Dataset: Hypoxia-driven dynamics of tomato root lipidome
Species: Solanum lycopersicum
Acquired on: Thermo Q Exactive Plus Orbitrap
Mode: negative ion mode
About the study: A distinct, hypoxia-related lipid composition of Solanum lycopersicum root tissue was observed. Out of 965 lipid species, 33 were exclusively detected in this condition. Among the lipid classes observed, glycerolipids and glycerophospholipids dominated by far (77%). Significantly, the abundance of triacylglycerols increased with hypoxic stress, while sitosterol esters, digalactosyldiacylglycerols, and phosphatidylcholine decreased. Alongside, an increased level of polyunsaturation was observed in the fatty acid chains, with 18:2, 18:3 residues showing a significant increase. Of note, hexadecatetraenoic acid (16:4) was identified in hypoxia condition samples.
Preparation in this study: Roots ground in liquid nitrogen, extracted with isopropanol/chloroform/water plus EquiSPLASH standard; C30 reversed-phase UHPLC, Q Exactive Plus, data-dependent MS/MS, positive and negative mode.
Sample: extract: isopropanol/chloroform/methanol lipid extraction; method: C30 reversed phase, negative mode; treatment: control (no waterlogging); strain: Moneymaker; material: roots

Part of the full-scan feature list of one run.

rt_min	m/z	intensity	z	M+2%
10.94	116.9315	1.1e5	-	-
10.97	146.9209	3.5e5	-	-
10.97	722.4774	1.6e5	1	-
10.97	116.9237	1.3e5	-	-
10.97	144.9283	1.2e5	-	-
10.97	418.8766	9.0e4	-	-
11.00	113.0234	2.3e5	-	-
11.00	115.9599	1.8e5	1	-
11.00	112.9805	1.7e5	-	-
11.00	159.0393	1.4e5	-	-
11.00	116.9682	1.0e5	-	-
11.00	144.9165	1.0e5	-	-
11.00	752.5245	8.2e4	1	-
11.00	415.8816	5.8e4	-	-
11.02	115.9153	2.0e5	-	-
11.02	115.9406	9.6e4	-	-
11.02	280.8985	5.7e4	-	-
11.05	226.9782	4.2e5	-	-
11.05	248.9606	9.4e4	-	-
11.05	244.8486	9.0e4	-	-
11.05	793.5119	6.8e4	-	-
11.05	311.2958	5.8e4	-	-
11.08	815.4989	3.1e5	1	-
11.08	176.9125	1.7e5	-	-
11.08	158.9814	1.6e5	-	-
11.08	717.4717	9.0e4	1	-
11.08	401.8810	7.6e4	-	-
11.08	437.2059	6.1e4	-	-
11.10	456.2189	3.0e5	1	-
11.10	411.2209	2.4e5	1	-
11.10	684.4614	2.4e5	1	-
11.10	115.9228	1.9e5	-	-
11.10	112.9875	1.5e5	-	-
11.10	744.5274	1.1e5	1	-
11.10	158.9833	7.9e4	-	-
11.10	144.9271	7.7e4	-	-
11.10	119.9334	6.1e4	-	-
11.10	490.7863	6.0e4	-	-
11.13	158.9683	1.8e5	-	-
11.13	526.4480	1.5e5	1	-
11.13	158.9690	1.5e5	-	-
11.13	158.9093	1.4e5	-	-
11.13	159.0408	1.1e5	-	-
11.13	307.9044	5.8e4	-	-
11.13	725.5213	5.6e4	-	-
11.13	142.9794	5.4e4	-	-
11.16	794.4968	1.9e5	1	-
11.16	920.5964	1.4e5	1	-
11.16	115.9607	1.4e5	-	-
11.16	652.4562	1.1e5	1	-
11.16	116.9319	1.0e5	-	-
11.16	116.9690	8.3e4	-	-
11.16	102.9321	6.6e4	-	-
11.18	819.5030	1.8e5	1	-
11.18	776.5537	1.6e5	1	-
11.18	597.1887	1.1e5	1	-
11.18	792.5193	6.7e4	-	-
11.18	127.0388	6.4e4	-	-
11.18	193.9315	5.5e4	-	-
11.21	551.1991	6.7e4	-	-
11.21	112.9976	5.7e4	-	-
11.23	623.4531	5.7e4	-	-
11.25	710.4771	9.7e4	-	-
11.27	973.4748	9.2e4	-	-
11.29	841.5132	9.6e4	-	-
11.33	447.3053	1.0e5	1	-
11.34	765.5326	6.0e4	-	-
11.36	764.5281	7.1e4	-	-
11.36	974.4748	6.0e4	1	-
11.41	887.5141	1.9e5	1	14
11.43	146.9224	3.4e5	-	-
11.43	877.2156	1.2e5	-	-
11.43	878.2161	1.2e5	1	36
11.44	193.9309	5.5e4	-	-
11.47	983.5952	4.3e5	1	18
11.47	100.9245	3.8e5	-	-
11.47	933.5044	2.2e5	1	24
11.47	481.3689	2.1e5	1	-
11.47	557.3786	7.4e4	1	-
11.52	112.9460	1.5e5	-	-
11.52	115.8787	1.5e5	-	-
11.52	789.5158	8.8e4	1	-
11.52	116.8859	8.3e4	-	-
11.55	564.4035	4.8e5	1	-
11.55	256.9063	2.2e5	-	-
11.55	158.9675	1.6e5	-	-
11.55	112.9801	1.6e5	-	-
11.55	260.8991	1.3e5	-	-
11.55	274.8960	9.2e4	-	-
11.55	112.9977	6.5e4	-	-
11.55	119.9334	6.0e4	-	-
11.55	116.9310	6.0e4	-	-
11.55	244.8486	5.5e4	-	-
11.58	199.8504	4.4e5	1	-
11.58	303.8985	3.5e5	1	-
11.58	226.9781	2.5e5	-	-
11.58	160.9344	1.3e5	-	-
11.58	341.8574	1.2e5	-	-
11.58	198.8637	1.1e5	-	-
11.58	330.8570	1.0e5	-	-
